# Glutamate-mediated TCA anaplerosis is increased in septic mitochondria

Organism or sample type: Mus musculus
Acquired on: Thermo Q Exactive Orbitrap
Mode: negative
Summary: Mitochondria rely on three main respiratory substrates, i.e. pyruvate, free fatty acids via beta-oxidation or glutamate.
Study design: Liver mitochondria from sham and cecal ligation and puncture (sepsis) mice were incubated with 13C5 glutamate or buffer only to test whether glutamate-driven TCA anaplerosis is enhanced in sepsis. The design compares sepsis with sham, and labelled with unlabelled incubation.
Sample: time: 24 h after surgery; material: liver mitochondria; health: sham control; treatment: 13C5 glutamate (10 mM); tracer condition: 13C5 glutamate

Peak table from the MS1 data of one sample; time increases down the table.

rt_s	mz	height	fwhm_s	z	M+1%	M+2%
510	151.063	4.5e6	4	-	-	-
510	327.047	1.7e6	5	1	8	-
510	360.119	3.8e5	7	1	19	-
510	409.051	3.3e5	5	-	-	-
510	152.996	2.5e5	5	-	-	-
511	278.115	3.9e6	7	1	13	-
512	279.136	2.5e5	5	-	-	-
513	185.044	2.3e6	68	-	-	-
513	298.178	1.2e6	8	1	13	-
513	229.070	5.5e5	31	1	11	-
513	483.135	3.5e5	55	-	-	-
513	341.110	2.0e6	52	1	14	-
513	401.132	9.5e5	55	1	15	-
513	142.021	8.4e5	100	-	-	-
513	235.055	2.0e5	7	-	-	-
514	96.970	4.5e6	9	-	-	-
514	78.959	2.6e6	5	-	-	-
514	116.973	4.4e5	79	-	-	-
514	261.030	2.6e5	62	-	-	-
514	582.124	4.6e5	4	1	20	-
514	179.057	3.2e5	8	-	-	-
514	160.999	2.9e5	31	-	-	-
515	174.114	1.6e6	8	1	8	-
515	560.142	6.5e5	5	1	21	-
515	279.567	6.3e5	5	-	-	-
515	390.103	5.8e5	4	1	14	-
516	308.100	3.1e6	5	1	13	2
517	343.996	5.3e5	4	1	12	-
517	204.052	2.7e5	9	-	-	-
517	396.116	2.6e5	5	-	-	-
518	357.105	4.0e5	5	-	-	-
518	456.848	3.1e5	6	-	-	-
519	259.023	3.1e6	8	1	7	-
519	280.169	1.9e6	9	-	-	-
519	198.919	1.6e6	6	-	-	-
519	220.083	1.3e6	4	1	7	-
519	314.906	8.8e5	5	-	-	-
519	439.088	7.4e5	8	1	14	-
519	421.067	5.9e5	4	-	-	-
519	271.022	4.6e5	9	-	-	-
519	434.866	4.6e5	5	-	-	-
519	238.911	4.3e5	6	-	-	-
519	158.926	3.6e5	5	-	-	-
519	260.964	3.5e5	10	-	-	-
519	532.843	3.4e5	4	-	-	-
519	174.947	3.4e5	7	-	-	-
519	376.137	3.3e5	5	-	-	-
519	412.884	3.1e5	5	-	-	-
519	242.065	2.9e5	5	-	-	-
519	296.164	2.8e5	9	-	-	-
519	260.893	2.6e5	6	-	-	-
519	238.982	2.6e5	9	-	-	-
519	576.807	2.1e5	6	-	-	-
519	318.878	2.0e5	5	-	-	-
520	194.947	2.6e6	5	-	-	-
520	176.936	1.6e6	5	-	-	-
520	336.888	9.0e5	5	-	-	-
520	298.932	6.1e5	6	-	-	-
520	254.960	5.6e5	9	-	-	-
520	276.942	3.8e5	9	-	-	-
520	98.974	2.6e5	7	-	-	-
520	554.825	2.5e5	5	-	-	-
520	201.018	2.4e5	6	-	-	-
520	292.924	2.2e5	4	-	-	-
520	293.004	2.0e5	11	-	-	-
520	132.947	2.0e5	6	-	-	-
520	122.907	4.3e6	2	-	-	-
520	282.123	7.9e5	5	-	-	-
520	99.009	4.0e5	138	-	-	-
521	282.959	8.2e5	11	-	-	-
521	220.885	3.0e5	5	-	-	-
521	281.173	2.4e5	10	-	-	-
521	223.000	1.6e6	11	1	4	7
521	260.977	9.2e5	10	-	-	-
521	209.067	4.3e5	4	-	-	-
521	200.955	3.3e5	11	-	-	-
521	113.025	2.4e5	133	-	-	-
521	260.877	2.3e5	4	-	-	-
521	421.077	1.9e5	6	-	-	-
522	140.918	2.7e6	5	-	-	-
522	207.052	2.5e6	4	1	8	-
522	221.025	2.5e5	55	-	-	-
522	305.003	2.4e5	11	-	-	-
522	289.055	2.1e5	5	-	-	-
523	119.035	9.4e5	5	-	-	-
523	222.921	2.1e5	5	-	-	-
524	430.054	5.3e5	4	1	16	11
524	257.022	2.6e5	4	-	-	-
524	235.040	2.6e5	4	-	-	-
524	164.957	2.0e5	10	-	-	-
525	114.056	9.1e5	21	-	-	-
525	251.066	4.0e5	5	-	-	-
525	309.144	3.1e5	7	-	-	-
525	265.081	2.2e5	7	-	-	-
526	127.002	2.5e6	4	1	3	-
526	229.084	4.4e5	8	1	10	-
526	202.988	3.6e5	4	-	-	-
526	209.005	2.6e5	4	-	-	-
526	154.929	6.8e5	17	-	-	-
526	99.009	3.1e5	7	-	-	-
527	146.046	6.1e5	5	-	-	-
527	298.144	4.3e5	7	-	-	-
527	192.959	3.2e5	6	-	-	-
527	124.992	2.8e5	4	-	-	-
527	321.232	2.2e5	11	-	-	-
527	156.926	2.0e5	17	-	-	-
527	233.079	6.9e5	4	1	9	-
527	176.982	2.6e5	6	1	15	-
527	330.134	2.5e5	7	1	18	33
528	197.809	3.6e6	3	1	2	49
528	195.811	2.7e6	3	1	2	-
528	134.895	1.6e6	4	-	-	-
528	72.943	9.4e5	3	-	-	-
528	94.925	8.6e5	5	-	-	-
528	70.946	7.9e5	3	-	-	-
528	200.098	4.9e5	3	-	-	-
528	136.892	4.6e5	5	-	-	-
528	201.803	3.7e5	4	-	-	-
528	202.096	3.6e5	3	-	-	-
528	160.842	3.4e5	4	-	-	-
528	162.839	3.0e5	4	-	-	-
528	176.057	2.6e5	4	-	-	-
528	74.940	2.1e5	4	-	-	-
528	203.068	2.1e5	4	-	-	-
529	89.025	3.5e6	2	-	-	-
529	133.052	3.3e6	2	-	-	-
529	374.087	2.3e6	4	1	13	33
529	92.928	1.3e6	5	-	-	-
529	272.156	5.1e5	5	1	14	67
529	119.035	1.3e6	21	-	-	-
529	118.970	3.7e5	8	-	-	-
530	396.069	3.8e5	5	1	16	35
530	265.113	3.1e5	4	-	-	-
530	436.088	2.5e5	6	-	-	-
530	377.087	2.0e6	7	1	13	32
530	116.973	1.1e6	8	-	-	-
530	300.040	4.0e5	11	-	-	-
531	146.983	8.2e5	4	-	-	-
531	243.099	7.6e5	22	1	12	-
531	160.999	4.7e5	7	-	-	-
531	148.980	2.7e5	4	-	-	-
531	194.096	2.1e5	11	-	-	-
531	92.035	5.4e5	6	-	-	-
531	90.028	3.4e5	8	-	-	-
531	247.014	2.3e5	7	-	-	-
532	227.141	4.5e6	20	1	12	-
532	201.039	1.0e6	5	1	7	-
532	420.114	4.0e5	5	1	14	-
532	265.081	2.7e5	11	-	-	-
532	253.031	2.5e5	6	-	-	-
533	229.013	1.9e6	9	1	6	-
533	208.984	4.9e5	6	-	-	-
533	431.142	2.1e5	8	-	-	-
533	171.028	1.9e6	8	1	6	-
533	178.973	9.1e5	30	-	-	-
533	309.144	3.9e5	20	1	16	-
533	280.169	3.6e5	29	-	-	-
533	251.095	2.5e5	5	-	-	-
533	187.023	1.9e5	7	-	-	-
534	223.000	3.5e5	62	-	-	-
534	138.077	2.6e5	8	-	-	-
535	151.063	4.3e6	8	-	-	-
535	245.067	1.5e6	8	-	-	-
535	138.075	1.0e6	7	1	7	-
535	221.084	6.4e5	8	-	-	-
535	289.034	4.1e5	9	-	-	-
536	285.087	8.3e5	9	-	-	-
536	116.051	3.9e5	9	-	-	-
536	282.959	2.0e5	61	-	-	-
536	225.065	2.0e5	9	-	-	-
536	137.068	1.9e5	8	-	-	-
536	295.123	3.4e5	6	-	-	-
537	245.115	3.1e6	8	1	10	-
537	250.132	7.4e5	8	-	-	-
537	193.008	2.3e5	11	-	-	-
537	253.012	9.3e5	8	-	-	-
537	284.078	2.9e5	6	-	-	-
537	379.063	2.9e5	9	-	-	-
537	231.030	2.8e5	7	-	-	-
537	267.097	2.8e5	8	-	-	-
537	275.065	2.0e5	9	-	-	-
538	128.036	4.1e6	9	1	5	-
538	132.049	2.6e6	9	-	-	-
538	289.094	2.3e6	6	-	-	-
538	259.082	2.1e6	9	1	5	5
538	475.170	9.8e5	8	1	14	-
538	134.049	8.9e5	8	1	5	-
538	323.126	5.3e5	9	1	13	-
538	307.105	3.5e5	7	-	-	-
538	371.098	2.6e5	6	-	-	-
538	341.085	2.4e5	8	-	-	-
538	214.053	2.2e5	9	-	-	-
538	297.059	8.0e5	9	1	6	-
538	291.042	3.1e5	9	-	-	-
538	218.030	2.9e5	9	-	-	-
538	155.034	2.5e5	9	-	-	-
538	237.038	1.9e5	9	-	-	-
539	151.063	4.0e6	2	-	-	-
539	191.011	8.1e5	11	-	-	-
539	231.051	3.7e5	9	-	-	-
539	210.039	3.6e5	9	-	-	-
539	144.046	2.1e5	32	-	-	-
540	192.053	5.5e5	10	-	-	-
540	350.110	2.1e5	10	-	-	-
540	330.168	1.9e5	8	-	-	-
540	201.026	2.8e6	12	-	-	-
540	690.210	6.0e5	9	1	29	-
541	251.105	2.4e5	36	-	-	-
541	275.089	1.4e6	9	1	10	-
543	297.071	4.0e5	10	-	-	-
544	277.087	6.2e5	8	-	-	-
546	201.026	3.1e6	7	1	14	-
546	259.023	1.1e6	13	-	-	-
546	220.120	8.1e5	7	1	9	-
546	261.125	5.5e5	9	-	-	-
546	322.115	3.1e6	8	1	12	-
546	368.095	1.4e6	8	1	13	-
546	450.099	2.3e5	8	-	-	-
547	404.119	2.6e5	8	-	-	-
548	133.052	3.2e6	2	-	-	-
549	151.063	4.4e6	19	-	-	-
550	171.007	1.5e6	12	-	-	-
550	203.024	4.8e5	116	-	-	-
550	218.007	2.8e5	71	-	-	-
550	95.025	2.2e5	439	-	-	-
553	271.038	9.4e5	10	1	11	-
553	171.078	3.6e5	10	-	-	-
554	249.056	1.9e6	10	1	9	6
554	265.120	3.4e6	17	1	14	-
555	259.131	5.3e5	9	1	13	-
555	347.123	3.4e5	14	-	-	-
555	227.105	2.3e5	8	-	-	-
557	217.004	4.1e6	30	-	-	-
557	305.024	1.4e6	35	-	-	-
557	299.007	6.2e5	70	-	-	-
557	421.077	6.2e5	9	-	-	-
557	387.027	5.4e5	30	1	13	-
557	156.991	3.1e5	243	-	-	-
557	381.010	2.6e5	33	-	-	-
557	325.018	2.3e5	34	-	-	-
557	201.026	3.3e6	12	-	-	-
557	221.094	2.9e5	17	-	-	-
560	283.030	6.3e5	104	-	-	-
560	279.136	5.0e5	22	-	-	-
560	155.002	3.6e5	170	-	-	-
560	431.253	2.8e5	8	1	21	-
560	345.277	2.1e5	62	-	-	-
561	157.012	4.5e5	73	-	-	-
561	113.025	2.6e5	290	-	-	-
561	169.012	2.1e5	66	-	-	-
561	311.087	3.8e5	7	-	-	-
562	289.105	9.9e5	9	1	12	-
562	300.050	3.7e5	16	-	-	-
563	110.976	8.1e5	65	-	-	-
564	235.110	4.9e5	13	-	-	-
564	202.030	2.2e5	72	-	-	-
564	287.995	2.0e5	72	-	-	-
566	278.116	3.7e5	10	-	-	-
567	78.959	4.5e6	4	-	-	-
567	110.986	4.1e6	3	-	-	-
567	291.103	4.4e5	8	1	12	-
570	127.015	2.5e6	197	-	-	-
570	159.103	2.3e6	218	-	-	-
570	75.009	2.1e6	363	-	-	-
570	105.038	1.4e6	354	-	-	-
573	360.124	3.0e5	9	-	-	-
573	151.063	4.3e6	11	-	-	-
573	272.090	7.8e5	9	1	11	-
573	410.063	5.1e5	12	1	15	-
573	273.147	4.8e5	8	1	13	-
573	350.041	3.3e5	12	-	-	-
573	230.945	2.2e5	16	-	-	-
573	274.980	2.1e5	16	-	-	-
573	307.075	1.9e5	7	-	-	-
574	119.025	2.1e5	177	-	-	-
574	453.103	5.3e5	15	1	17	-
574	440.053	3.7e5	7	-	-	-
574	462.035	2.5e5	8	-	-	-
576	244.961	1.6e6	11	-	-	-
576	119.035	1.0e6	27	-	-	-
576	168.944	4.5e5	16	-	-	-
576	222.979	2.1e5	9	-	-	-
577	260.105	7.6e5	12	1	16	-
577	212.934	2.7e5	9	-	-	-
577	214.971	2.6e5	19	-	-	-
577	208.984	2.0e5	16	-	-	-
577	294.185	2.0e5	17	-	-	-
578	237.015	1.9e6	19	-	-	-
578	274.992	9.0e5	18	1	7	-
578	296.974	8.9e5	21	1	8	-
578	285.038	2.7e5	15	-	-	-
578	374.194	2.3e5	11	-	-	-
579	151.063	4.1e6	3	-	-	-
579	192.989	3.8e6	17	-	-	-
579	319.019	3.9e5	21	-	-	-
579	326.964	3.1e5	12	-	-	-
579	169.062	3.0e5	184	-	-	-
579	126.031	2.8e5	382	-	-	-
580	166.018	2.2e5	9	-	-	-
582	378.978	2.2e5	24	-	-	-
583	151.063	4.5e6	8	-	-	-
583	119.035	1.0e6	17	-	-	-
583	288.121	3.5e5	12	-	-	-
586	134.025	2.2e5	213	-	-	-
587	162.020	6.4e5	79	-	-	-
587	163.004	2.9e5	6	-	-	-
587	174.020	2.3e5	186	-	-	-
588	483.135	7.9e5	108	-	-	-
588	261.030	3.0e5	115	-	-	-
588	401.131	2.3e6	124	1	16	-
590	201.026	2.7e6	87	-	-	-
590	423.113	3.9e5	108	-	-	-
590	217.084	2.9e5	11	-	-	-
591	279.085	1.0e6	13	-	-	-
594	151.063	4.6e6	6	-	-	-
594	311.108	4.8e5	13	1	16	-
597	273.147	1.2e6	9	1	13	-
597	278.163	3.2e5	9	-	-	-
598	304.131	9.5e5	8	1	17	-
598	119.947	2.9e5	18	-	-	-
599	151.063	4.4e6	11	-	-	-
599	164.003	7.1e5	7	-	-	-
600	133.992	3.6e5	9	-	-	-
601	274.121	1.2e6	18	1	15	-
601	322.046	2.0e5	17	-	-	-
604	143.992	2.4e6	16	1	2	-
604	188.018	2.4e6	16	1	4	-
604	146.966	2.0e6	8	-	-	-
604	236.041	3.4e5	15	-	-	-
604	326.194	2.6e5	6	-	-	-
604	219.978	2.4e5	16	-	-	-
604	225.995	2.1e5	15	-	-	-
604	187.073	2.0e5	14	-	-	-
604	404.106	8.4e5	15	1	14	-
606	130.051	8.4e5	14	1	5	5
606	279.136	2.0e5	14	-	-	-
609	245.115	3.1e6	14	1	11	-
609	267.097	1.1e6	12	-	-	-
611	122.025	1.8e6	286	-	-	-
611	151.063	4.5e6	6	-	-	-
613	214.182	3.4e6	39	-	-	-
613	253.081	2.0e6	6	-	-	-
613	116.072	5.0e5	12	-	-	-
614	306.147	6.9e5	11	1	17	-
614	335.085	4.1e5	9	1	12	-
614	231.099	2.2e6	11	1	10	-
616	213.089	1.1e6	10	-	-	-
616	119.035	8.3e5	12	-	-	-
616	254.085	2.1e5	9	-	-	-
616	187.109	3.6e5	143	-	-	-
616	305.019	3.0e5	9	-	-	-
616	277.093	2.7e5	71	-	-	-
618	173.045	1.8e6	140	-	-	-
618	110.976	7.8e5	18	-	-	-
618	233.066	4.7e5	134	-	-	-
619	662.103	4.3e5	8	1	24	-
620	300.194	2.9e5	8	1	17	-
620	255.049	7.1e5	127	-	-	-
620	445.158	4.7e5	92	-	-	-
624	316.152	2.9e5	10	1	16	-
624	263.072	2.5e6	13	1	9	4
624	119.035	7.0e5	2	-	-	-
625	197.044	1.9e5	18	-	-	-
626	293.152	2.9e6	20	1	16	-
626	259.023	5.1e5	18	-	-	-
626	330.168	2.6e5	12	-	-	-
626	227.055	2.3e5	44	-	-	-
626	286.178	4.2e5	57	-	-	-
626	375.155	2.4e5	19	1	26	-
628	115.040	1.1e6	24	-	-	-
628	119.035	9.2e5	12	-	-	-
628	357.179	4.1e5	8	1	21	-
628	393.156	3.4e5	5	-	-	-
630	442.269	3.4e5	12	1	27	-
630	502.290	2.1e5	11	1	23	-
631	201.089	7.4e5	12	1	10	-
631	295.094	1.5e6	13	1	14	-
631	349.050	4.0e5	75	-	-	-
632	313.100	2.7e5	9	-	-	-
633	277.124	1.4e6	9	1	11	4
633	186.047	4.8e5	52	-	-	-
633	183.028	3.9e5	44	-	-	-
633	343.131	7.2e5	16	1	19	-
633	136.041	5.9e5	448	1	8	-
633	331.142	4.3e5	13	-	-	-
633	178.051	2.0e5	210	-	-	-
634	151.063	4.2e6	3	-	-	-
637	296.185	2.8e5	47	-	-	-
638	290.116	8.2e5	15	1	16	-
638	311.108	6.1e5	15	1	16	-
640	334.178	3.2e5	28	-	-	-
641	119.035	6.5e5	9	-	-	-
642	625.162	3.0e5	7	1	28	-
643	302.137	2.4e5	12	-	-	-
644	201.125	3.1e5	15	1	12	-
644	327.118	3.1e5	15	-	-	-
644	314.210	5.4e5	11	-	-	-
644	309.110	3.2e5	10	1	15	-
645	151.063	4.0e6	33	-	-	-
645	267.047	1.0e6	120	-	-	-
